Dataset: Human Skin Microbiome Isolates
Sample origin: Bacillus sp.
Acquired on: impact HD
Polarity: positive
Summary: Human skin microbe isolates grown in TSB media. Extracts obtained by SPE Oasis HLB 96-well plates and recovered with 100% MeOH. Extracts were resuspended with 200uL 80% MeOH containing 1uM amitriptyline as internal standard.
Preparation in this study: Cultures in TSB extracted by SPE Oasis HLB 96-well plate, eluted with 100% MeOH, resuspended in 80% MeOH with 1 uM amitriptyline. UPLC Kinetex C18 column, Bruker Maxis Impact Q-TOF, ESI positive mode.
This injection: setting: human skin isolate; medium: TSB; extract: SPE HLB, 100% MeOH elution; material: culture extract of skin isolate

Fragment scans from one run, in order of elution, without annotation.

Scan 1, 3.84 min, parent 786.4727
# Strong
70.0305 86.0642 120.0529 127.0596 169.1128 171.0543 183.1292 189.0677 211.1263 229.1393 231.1535 280.1521 324.2186 360.1844 393.2425 441.3000 478.2623 783.3979

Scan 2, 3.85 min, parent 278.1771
# Weak
115.0263 193.0806
# Strong
91.0227 105.0404 117.0420 129.0436 155.0622 178.0566 179.0644 191.0657 192.0720 203.0665 204.0749 205.0822 217.0839 218.0916 233.1160 278.1774

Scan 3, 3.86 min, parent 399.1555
# Weak
81.0365 102.0231 105.0405 106.0190 110.0427 129.0748 130.9744 210.0631 214.0587 296.1061 297.1076 300.1008
# Strong
195.0428 209.0603 213.0550 295.1032 299.0981 399.1554

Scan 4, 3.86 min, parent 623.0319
# Weak
189.0672 229.1380 289.9301 291.9261 331.9437 351.9513 395.9610 413.9702 415.9668 457.9788 541.0069
# Strong
393.9638 455.9824 475.9900 477.9854 540.0039 558.0148 623.0321

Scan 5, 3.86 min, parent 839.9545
# Strong
86.0635 169.1116 183.1293 189.0675 227.0862 263.1272 360.1822 381.2051 409.2023 410.1991 455.2614 480.2775 489.2335 508.2742 509.2758 583.3193 584.3199 607.3456

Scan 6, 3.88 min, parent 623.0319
# Weak
189.0674 269.9237 289.9313 331.9438 351.9520 353.9463 373.9569 415.9664 457.9781 541.0066
# Strong
393.9638 413.9707 455.9824 475.9901 477.9856 540.0038 558.0151 623.0314

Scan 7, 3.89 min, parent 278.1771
# Strong
91.0227 105.0409 115.0259 117.0420 155.0612 178.0566 179.0643 191.0656 192.0708 193.0811 203.0659 204.0743 205.0817 218.0917 219.0924 233.1162 234.1194 278.1777

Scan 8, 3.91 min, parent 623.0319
# Weak
269.9238 289.9309 290.9145 331.9445 351.9509 353.9460 373.9562 415.9660 457.9787 541.0063
# Strong
393.9638 413.9705 455.9825 475.9894 477.9855 540.0035 558.0153 623.0313

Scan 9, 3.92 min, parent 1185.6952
# Weak
284.1840 318.1332 771.4385 827.5029 999.6152
# Strong
189.0680 431.2232 488.2437 573.3359 601.3332 602.3356 714.4210 789.4155 790.4159 884.5350 997.6094 998.6168 1185.6921

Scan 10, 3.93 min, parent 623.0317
# Weak
269.9231 289.9310 331.9434 351.9501 353.9468 373.9568 395.9591 415.9662 457.9776 541.0055
# Strong
393.9640 413.9707 455.9828 475.9895 477.9855 540.0040 558.0148 623.0312

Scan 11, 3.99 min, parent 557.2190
# Weak
196.0472 214.0586 282.0900 300.1009 368.1313 386.1428 454.1712 455.1744 472.1832
# Strong
195.0431 213.0554 281.0868 299.0984 367.1281 385.1389 453.1684 471.1801 557.2184

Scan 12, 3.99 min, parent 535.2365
# Weak
70.0298 105.0250 120.0534 156.0512 169.1118 171.0553 191.0720 197.1082 226.1397 241.0915 245.1139 277.1150
# Strong
68.9982 87.0119 129.0755 155.0467 173.0588 263.1230

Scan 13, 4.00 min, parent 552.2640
# Weak
68.9982 87.0117 129.0746 156.0506 191.0712 229.1375 241.0917 259.1024
# Strong
155.0467 173.0589 195.0432 213.0544 281.0872 299.0975 367.1281 385.1392 453.1668 471.1781

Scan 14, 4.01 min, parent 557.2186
# Weak
129.0758 196.0474 282.0904 300.1002 368.1310 369.1305 386.1428 454.1706 472.1815
# Strong
195.0431 213.0556 281.0870 299.0986 367.1273 385.1393 453.1675 471.1785 557.2180

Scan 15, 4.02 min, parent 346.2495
# Weak
69.0346 81.0370 93.0393 97.0688 102.0264 107.0567 110.0415 121.0743 123.0903 135.0918 149.1079 310.2304 311.2113
# Strong
88.0074 95.0534 106.0206 109.0707 120.0388

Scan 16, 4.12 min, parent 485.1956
# Weak
127.0110 196.0467 210.0637 214.0586 282.0907 300.1015 382.1485 386.1440
# Strong
195.0432 209.0603 213.0555 281.0870 295.1030 296.1065 299.0980 381.1438 385.1393 485.1954

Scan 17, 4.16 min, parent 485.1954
# Weak
70.0298 120.0543 210.0632 214.0576 282.0916 300.1008 386.1441
# Strong
195.0434 209.0599 213.0551 281.0870 295.1027 296.1067 299.0977 381.1437 382.1475 385.1391 485.1955

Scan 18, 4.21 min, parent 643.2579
# Weak
195.0436 213.0557 282.0900 368.1311 386.1418 454.1713 471.1793 472.1820 539.2075 540.2101 557.2186 558.2204
# Strong
281.0865 299.0983 367.1282 385.1386 453.1682 643.2567

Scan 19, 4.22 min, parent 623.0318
# Weak
155.0469 289.9308 331.9437 351.9489 353.9464 373.9589 395.9604 413.9703 415.9664 457.9790 541.0059
# Strong
393.9637 455.9822 475.9895 477.9852 540.0040 558.0145 623.0318

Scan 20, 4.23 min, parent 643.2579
# Weak
213.0551 282.0907 368.1324 386.1434 454.1698 472.1845 539.2079 540.2116 557.2199 558.2245
# Strong
195.0435 281.0871 299.0977 367.1281 385.1395 453.1687 471.1789 643.2568

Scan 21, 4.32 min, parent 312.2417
# Weak
70.0310 95.0544 107.0569 111.0144 121.0762 125.0332 130.9757 133.0752 148.9886 163.0887 181.0267 181.1002 191.0869 205.0222 237.0958
# Strong
153.0310 209.0977 210.1023

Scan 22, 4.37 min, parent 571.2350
# Weak
282.0893 296.1060 300.1016 367.1279 382.1475 386.1433 468.1877 471.1794
# Strong
195.0432 209.0602 213.0556 281.0870 295.1030 299.0982 381.1436 385.1386 467.1835 571.2344

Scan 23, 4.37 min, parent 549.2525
# Weak
70.0004 70.0307 110.0408 119.0425 187.0761 191.0734 205.0884 211.1262 229.1383 241.0908 259.1027
# Strong
68.9981 87.0117 101.0289 155.0470 156.0497 173.0600 547.3728

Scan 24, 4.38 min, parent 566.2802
# Weak
68.9991 129.0754 171.0520 173.0578 226.1360 259.1038
# Strong
155.0478 195.0433 209.0606 213.0553 281.0859 295.1021 299.0970 367.1283 381.1447 385.1387 467.1835 471.1789

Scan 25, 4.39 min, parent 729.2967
# Weak
195.0435 213.0556 282.0912 299.0981 368.1321 385.1396 454.1709 472.1819 540.2107 557.2204 625.2466 643.2581
# Strong
281.0870 367.1288 453.1680 471.1800 539.2084 729.2964

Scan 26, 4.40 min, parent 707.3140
# Weak
68.9987 86.0647 87.0126 105.0247 127.0593 156.0504 171.0532 191.0723 226.1012 241.0918 242.0949 259.1029 260.1049 277.1166 327.1352 345.1462
# Strong
155.0472 173.0594

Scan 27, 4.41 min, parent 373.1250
# Strong
124.9637 130.9757 133.0076 142.0133 142.9779 148.9885 160.9898 167.0232 176.0309 179.0015 210.0457 229.0208 244.0615 247.0343 265.0465 297.0525 315.0642 333.0756

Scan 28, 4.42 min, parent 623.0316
# Weak
287.9338 289.9315 290.9148 329.9473 331.9435 351.9510 353.9457 415.9663 457.9786 541.0069
# Strong
393.9636 413.9704 455.9823 475.9900 477.9851 540.0038 558.0155 623.0316

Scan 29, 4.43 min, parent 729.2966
# Weak
195.0443 213.0558 299.0983 368.1324 454.1717 471.1794 539.2079 540.2087 557.2189 558.2216 625.2476 626.2499 643.2579
# Strong
281.0873 367.1282 385.1396 453.1681 729.2956

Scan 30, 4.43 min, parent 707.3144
# Weak
70.0302 87.0119 105.0267 129.0759 156.0503 171.0555 189.0655 191.0733 226.0971 241.0919 242.0955 259.1015 277.1152 327.1269 345.1465
# Strong
68.9985 155.0472 173.0590

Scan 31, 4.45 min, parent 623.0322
# Weak
269.9227 289.9302 290.9144 291.9255 331.9433 333.9390 351.9511 415.9658 457.9786 541.0064
# Strong
393.9638 413.9714 455.9821 475.9891 477.9854 540.0036 558.0149 623.0319

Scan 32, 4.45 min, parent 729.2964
# Weak
70.0298 86.0286 120.0550 155.0593 171.0541 189.0655 471.1781 557.2167
# Strong
129.0760 130.9747 148.9881 281.0888 367.1257 385.1399 453.1697 539.2033 622.0317 729.2962

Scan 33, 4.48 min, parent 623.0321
# Weak
269.9225 287.9353 289.9299 331.9435 351.9504 353.9474 395.9583 413.9711 415.9656 457.9780 541.0084
# Strong
393.9633 455.9822 475.9895 477.9852 540.0038 558.0142 623.0316

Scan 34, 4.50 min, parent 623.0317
# Weak
269.9232 289.9307 290.9157 291.9265 331.9437 351.9511 353.9465 457.9790 541.0059
# Strong
393.9629 413.9707 415.9651 455.9825 475.9893 477.9851 540.0038 558.0148 623.0312

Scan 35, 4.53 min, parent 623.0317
# Weak
269.9227 287.9372 289.9297 331.9436 351.9502 373.9583 395.9580 413.9718 415.9669 457.9792 541.0069
# Strong
393.9630 455.9827 475.9892 477.9849 540.0038 558.0139 623.0314

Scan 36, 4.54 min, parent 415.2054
# Weak
91.0223 103.0240 104.0321 105.0404 107.0565 117.0416 120.0614 133.0055 133.0396 136.0586 229.0205 247.0320 265.0447 315.0641
# Strong
119.0578 135.0545

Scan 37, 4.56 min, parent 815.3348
# Weak
155.0468 195.0431 299.0985 368.1325 385.1397 454.1727 471.1808 539.2070 540.2115 557.2202 625.2460 643.2589 711.2855 729.2977
# Strong
281.0870 367.1281 453.1692 815.3342

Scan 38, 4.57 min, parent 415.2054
# Weak
107.0569 120.0610 133.0074 135.0551 167.0249 179.0022 333.0767 401.1043
# Strong
119.0580 124.9639 142.0137 142.9762 160.9896 176.0300 229.0211 247.0331 265.0464 315.0643

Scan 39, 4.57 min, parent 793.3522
# Weak
68.9982 87.0113 156.0511 171.0424 174.0631 191.0716 242.0958 259.1029 260.1081 277.1151 327.1334 345.1441 346.1483 431.1858 437.1872
# Strong
155.0469 173.0598 241.0913

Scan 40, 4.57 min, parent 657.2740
# Weak
195.0437 209.0603 213.0557 299.0984 367.1287 382.1480 386.1422 468.1888 554.2277 557.2200
# Strong
281.0863 295.1035 381.1444 385.1393 467.1848 471.1793 553.2233 657.2731

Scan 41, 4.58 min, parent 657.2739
# Weak
195.0435 209.0602 213.0556 382.1470 468.1874 472.1856 554.2275 557.2182
# Strong
281.0869 295.1033 299.0983 367.1273 381.1443 385.1392 467.1846 471.1795 553.2240 657.2733

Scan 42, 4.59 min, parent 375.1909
# Weak
138.9953 154.9930 179.0312 194.0571 195.0644 212.0647 287.0971 302.1220 319.1257 320.1291 345.1644 360.1879
# Strong
211.0611 343.1635 344.1671 358.1875 359.1904 375.1906

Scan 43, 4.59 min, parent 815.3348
# Weak
195.0444 281.0865 299.0977 385.1404 437.1873 454.1700 471.1791 539.2066 540.2114 557.2193 625.2474 626.2502 643.2568 711.2856 729.2971
# Strong
367.1280 453.1685 815.3340

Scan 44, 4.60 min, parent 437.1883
# Weak
70.0302 110.0424 120.0535 129.0752 130.0373 130.9748 133.0797 136.0493 147.0536 183.1295 226.1433 263.1221 303.1069 398.1788 415.1840 435.2592
# Strong
397.1731 437.1879

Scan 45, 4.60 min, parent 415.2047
# Weak
107.0561 133.0066 135.0544 167.0246 179.0006 197.0138 210.0468
# Strong
119.0582 124.9639 142.0137 142.9758 160.9888 176.0305 229.0222 247.0365 265.0454 315.0621 333.0755

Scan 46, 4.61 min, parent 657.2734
# Weak
195.0437 209.0605 213.0562 299.0980 367.1281 382.1481 468.1877 472.1835 554.2296 557.2168
# Strong
281.0866 295.1030 381.1449 385.1395 467.1841 471.1789 553.2234 657.2731

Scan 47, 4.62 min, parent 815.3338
# Weak
155.0546 195.0443 299.0984 385.1402 437.1876 454.1748 471.1799 539.2063 540.2141 557.2169 625.2465 643.2582 711.2875 729.3024
# Strong
281.0859 367.1276 453.1672 815.3342

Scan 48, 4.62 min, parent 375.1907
# Weak
126.9941 130.9747 149.0710 154.9924 179.0313 195.0633 212.0630 302.1221 319.1240 320.1290 345.1633 360.1903
# Strong
211.0602 343.1634 344.1673 358.1877 359.1909 375.1909

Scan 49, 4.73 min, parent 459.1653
# Strong
142.0141 160.9896 167.0239 176.0300 201.0405 210.0466 229.0212 244.0630 247.0345 265.0466 278.0780 297.0532 315.0638 316.0667 321.0996 333.0765 401.1050 402.1099

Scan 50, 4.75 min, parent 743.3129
# Weak
195.0436 209.0600 213.0554 295.1033 299.0985 367.1287 385.1400 453.1680 468.1879 553.2237 557.2195 639.2631 643.2575
# Strong
281.0872 381.1443 467.1848 471.1791 743.3113

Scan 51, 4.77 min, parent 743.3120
# Weak
195.0433 209.0614 295.1040 299.0975 453.1689 468.1894 554.2281 557.2180 639.2642 643.2578
# Strong
281.0872 367.1273 381.1440 385.1390 467.1832 471.1793 553.2227 743.3116

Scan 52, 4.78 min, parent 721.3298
# Weak
70.0309 87.0127 105.0249 129.0772 150.9854 156.0514 171.0552 173.0594 205.0852 242.0896 260.1096 291.1310 345.1473 461.1850
# Strong
68.9973 155.0471 241.0889 259.1025

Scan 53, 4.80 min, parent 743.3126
# Weak
195.0435 209.0600 213.0545 299.0980 367.1276 382.1489 453.1676 471.1815 553.2241 554.2236 557.2169 639.2607
# Strong
281.0864 295.1039 381.1434 385.1387 467.1823 743.3118

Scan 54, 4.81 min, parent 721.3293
# Weak
70.0304 129.0763 143.0561 171.0560 189.0676 217.1076 243.1328 259.1060 285.1432 345.1432 380.2639
# Strong
68.9984 155.0468 156.0497 173.0610 241.0897

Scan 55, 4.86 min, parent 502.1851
# Strong
142.0144 167.0232 176.0301 201.0399 210.0467 229.0217 244.0623 247.0329 265.0454 278.0777 297.0513 315.0638 321.0986 333.0755 383.0945 401.1042 469.1324 487.1454

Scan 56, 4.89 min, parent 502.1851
# Strong
142.0139 155.0470 167.0245 176.0305 201.0399 210.0467 244.0632 247.0346 265.0456 278.0775 297.0533 315.0643 316.0667 321.1007 333.0756 401.1059 469.1308 487.1465

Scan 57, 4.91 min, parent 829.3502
# Weak
195.0436 281.0870 295.1030 299.0981 367.1282 381.1448 385.1395 453.1685 468.1897 471.1801 539.2085 553.2235 557.2197 639.2631 643.2562 725.3013
# Strong
467.1848 829.3497

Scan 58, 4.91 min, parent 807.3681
# Weak
68.9984 87.0111 119.0417 156.0505 187.0751 205.0875 241.0905 242.0963 260.1068 263.1261 273.1190 291.1334 327.1335 345.1457 377.1725
# Strong
155.0466 173.0592 259.1013

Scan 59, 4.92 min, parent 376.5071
# Weak
110.0413 112.9631 129.0753 136.0494 148.9907 166.0395 166.9992 170.1137 184.9707 223.0326 245.9142 256.2213 318.2253 320.2410 374.3157
# Strong
130.9750 255.2171

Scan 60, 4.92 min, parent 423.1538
# Weak
223.0338
# Strong
112.9625 130.9752 133.0086 142.0131 148.9885 167.0000 167.0248 176.0335 210.0460 229.0224 244.0620 247.0327 265.0468 285.0890 315.0627 333.0785 401.1068
